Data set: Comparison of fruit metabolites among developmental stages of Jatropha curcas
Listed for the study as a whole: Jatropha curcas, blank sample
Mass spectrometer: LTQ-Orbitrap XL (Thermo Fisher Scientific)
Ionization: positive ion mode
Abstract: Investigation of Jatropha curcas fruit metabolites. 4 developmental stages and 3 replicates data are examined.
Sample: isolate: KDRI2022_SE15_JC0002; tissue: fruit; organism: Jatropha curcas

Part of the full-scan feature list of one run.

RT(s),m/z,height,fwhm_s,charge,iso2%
2276,257.616,1.2e5,13,2,-
2278,277.216,8.6e4,14,-,-
2280,351.193,1.1e5,14,1,-
2280,358.295,9.8e4,14,1,-
2280,344.279,8.6e4,16,1,-
2281,330.264,5.5e5,14,1,-
2281,409.256,3.3e5,12,1,-
2281,335.219,2.0e5,16,1,-
2281,425.230,7.6e4,12,1,-
2283,404.301,1.8e5,11,1,-
2283,351.253,9.5e4,14,1,-
2285,412.306,2.7e5,14,1,-
2285,449.230,2.4e5,25,1,-
2285,701.460,6.6e4,12,1,-
2287,405.204,4.0e5,14,1,8
2287,384.274,2.9e5,12,1,-
2287,398.290,2.1e5,14,1,-
2287,755.471,1.8e5,11,1,-
2287,367.248,1.8e5,11,1,-
2287,211.087,8.0e4,11,2,-
2287,223.096,7.6e4,12,-,-
2287,468.332,7.1e4,9,1,-
2287,203.101,6.5e4,11,2,-
2292,812.419,9.8e4,594,-,-
2294,293.211,6.5e5,12,1,-
2294,328.248,3.5e5,11,1,-
2294,275.201,2.6e5,12,1,-
2294,333.204,2.4e5,13,1,-
2294,349.178,1.2e5,11,1,-
2303,295.227,5.0e5,13,1,-
2304,781.518,6.5e4,11,1,-
2306,311.222,2.3e5,13,1,-
2306,409.256,1.5e5,11,1,-
2306,327.008,1.2e5,16,1,83
2308,369.263,1.6e5,11,1,-
2314,661.379,1.5e5,11,1,-
2314,398.290,6.7e4,11,1,-
2315,349.237,6.1e5,11,1,2
2315,367.248,5.7e5,11,1,-
2315,389.230,5.0e5,11,1,-
2315,696.416,3.7e5,11,1,8
2315,679.390,2.8e5,11,1,6
2315,405.204,1.7e5,11,1,-
2315,384.274,1.6e5,11,1,-
2315,701.372,1.3e5,11,1,-
2315,499.326,1.3e5,11,1,-
2315,355.284,9.9e4,11,1,-
2315,412.306,8.9e4,11,1,-
2319,551.853,7.7e4,248,-,-
2321,333.204,9.0e4,13,-,-
2325,309.206,1.5e5,11,1,-
2327,536.334,9.8e4,11,1,-
2330,330.264,8.4e4,11,1,-
2334,369.263,1.4e5,11,1,-
2334,409.256,6.9e4,11,1,-
2338,359.076,8.5e4,11,1,-
2338,235.175,8.4e4,20,-,-
2340,391.245,3.8e5,13,1,-
2340,386.290,7.5e4,11,1,-
2342,612.314,2.0e5,16,1,-
2342,407.219,1.3e5,11,1,-
2343,595.287,6.8e5,14,1,6
2343,577.277,2.4e5,14,1,6
2343,335.258,1.8e5,14,1,-
2343,617.269,1.0e5,14,1,-
2347,309.206,1.4e5,14,1,-
2347,790.242,8.7e4,13,1,90
2349,415.211,5.6e5,13,1,-
2349,432.238,4.8e5,13,1,3
2349,460.269,3.6e5,13,1,-
2349,446.253,3.0e5,15,1,-
2349,453.167,2.9e5,15,1,6
2349,437.193,1.9e5,13,1,-
2349,473.264,6.9e4,16,1,-
2351,235.185,8.3e4,25,-,-
2351,235.175,7.5e4,16,-,-
2356,104.107,1.6e5,39,-,-
2356,330.264,1.1e5,13,1,-
2356,351.193,7.9e4,13,-,-
2358,335.219,2.3e5,11,1,-
2358,647.449,8.7e4,9,1,-
2360,465.248,4.4e5,13,1,3
2362,696.416,1.5e5,11,1,-
2365,351.253,4.5e5,13,-,-
2365,391.245,1.6e5,13,1,-
2367,520.267,7.7e4,17,1,-
2371,279.195,1.2e5,11,-,-
2374,349.177,2.8e5,13,1,9
2374,643.417,2.7e5,11,1,-
2374,330.195,1.1e5,9,2,-
2374,659.383,8.0e4,11,1,-
2374,675.355,7.4e4,9,1,-
2376,349.237,3.0e5,13,1,-
2376,195.601,1.9e5,13,2,-
2376,203.587,1.1e5,13,2,-
2378,367.248,2.5e5,13,1,-
2378,402.285,1.3e5,13,1,-
2378,407.240,1.3e5,11,1,-
2378,269.175,1.1e5,13,1,-
2378,423.214,8.1e4,11,1,-
2380,235.185,7.9e4,17,-,-
2382,811.919,3.0e5,846,-,-
2386,330.264,2.7e5,17,1,-
2386,335.219,2.5e5,17,1,-
2386,213.148,1.2e5,13,1,-
2386,277.216,7.8e4,19,1,-
2387,351.193,1.0e5,19,1,-
2387,195.138,7.1e4,13,-,-
2389,595.288,1.3e5,31,-,-
2389,551.351,1.2e5,261,-,-
2395,546.278,1.3e5,224,-,-
2395,235.175,9.9e4,40,-,-
2395,235.186,9.5e4,40,1,-
2401,407.240,6.7e4,13,1,-
2401,402.285,6.7e4,15,1,-
2402,464.277,8.7e4,37,-,-
2404,447.250,2.1e5,37,-,-
2404,307.190,1.0e5,11,1,-
2404,235.186,7.9e4,72,-,-
2406,293.211,6.7e5,12,1,-
2406,311.222,6.6e5,12,1,-
2406,275.200,5.2e5,10,1,-
2406,259.169,1.5e5,10,1,-
2408,328.248,1.1e5,10,-,-
2409,343.266,1.3e5,40,1,-
2409,335.258,1.2e5,39,-,-
2411,902.511,2.8e5,15,1,9
2411,432.781,1.4e5,10,2,-
2411,459.741,1.3e5,14,2,-
2411,895.598,7.0e4,12,1,-
2411,909.613,6.8e4,14,1,-
2411,429.240,6.4e4,36,-,-
2413,451.755,2.3e5,14,2,-
2413,443.766,1.0e5,14,2,-
2413,376.306,6.7e4,12,-,-
2415,349.237,3.7e5,12,1,-
2416,389.230,1.1e5,14,1,-
2418,297.242,2.9e5,12,1,-
2418,672.416,1.9e5,11,1,-
2418,655.390,1.7e5,12,1,-
2418,637.379,6.8e4,12,1,-
2420,288.253,1.8e5,14,1,-
2420,295.227,1.4e5,14,1,-
2420,213.149,9.5e4,12,-,-
2420,335.219,8.7e4,11,1,-
2420,235.175,8.3e4,79,-,-
2420,330.337,8.1e4,37,-,-
2420,677.372,7.9e4,11,1,-
2420,351.253,7.5e4,12,1,-
2422,504.308,3.0e5,13,1,3
2422,330.264,1.0e5,9,1,-
2425,522.355,9.4e4,37,1,-
2425,235.176,6.8e4,16,-,-
2429,421.256,9.2e4,12,1,-
2430,258.623,7.7e4,12,2,-
2432,955.579,1.9e5,11,1,15
2432,500.275,1.2e5,16,1,-
2436,995.610,8.9e4,12,1,15
2438,551.282,9.0e4,12,1,-
2439,511.290,4.9e5,12,1,4
2439,546.327,3.1e5,11,1,-
2439,529.300,1.8e5,12,1,-
2439,315.195,9.6e4,11,1,-
2441,545.944,1.4e5,218,-,-
2441,540.306,1.1e5,14,1,-
2446,309.206,9.8e4,11,1,-
2446,291.195,7.3e4,11,-,-
2448,532.348,7.1e5,13,1,4
2448,497.311,6.8e5,13,1,4
2448,537.303,3.0e5,13,1,5
2448,335.258,1.4e5,13,1,-
2448,553.277,1.4e5,13,1,-
2448,515.321,1.2e5,13,1,-
2452,393.261,2.7e5,13,1,-
2452,409.235,7.2e4,13,1,-
2472,277.216,5.2e5,13,1,-
2472,330.264,2.7e5,13,1,-
2472,647.449,1.1e5,11,1,-
2472,351.193,8.4e4,13,1,-
2472,196.609,7.0e4,13,2,-
2474,393.261,1.6e5,13,1,-
2476,353.269,4.3e5,26,-,-
2476,672.416,1.6e5,13,1,8
2476,677.372,9.2e4,13,1,-
2476,655.390,7.3e4,13,1,-
2479,235.186,8.5e4,33,1,-
2481,235.176,8.7e4,18,-,-
2483,409.256,1.5e5,11,1,-
2483,354.261,9.0e4,15,1,-
2483,332.279,9.0e4,11,1,-
2483,425.230,8.7e4,9,1,-
2483,404.300,6.5e4,11,1,-
2485,269.175,2.8e5,11,1,-
2485,351.253,1.6e5,13,1,-
2485,515.321,1.1e5,15,1,-
2485,354.272,9.9e4,22,-,-
2485,369.263,7.9e4,13,1,-
2487,532.348,3.3e5,15,1,6
2487,537.303,1.7e5,11,1,-
2487,288.253,6.8e4,15,-,-
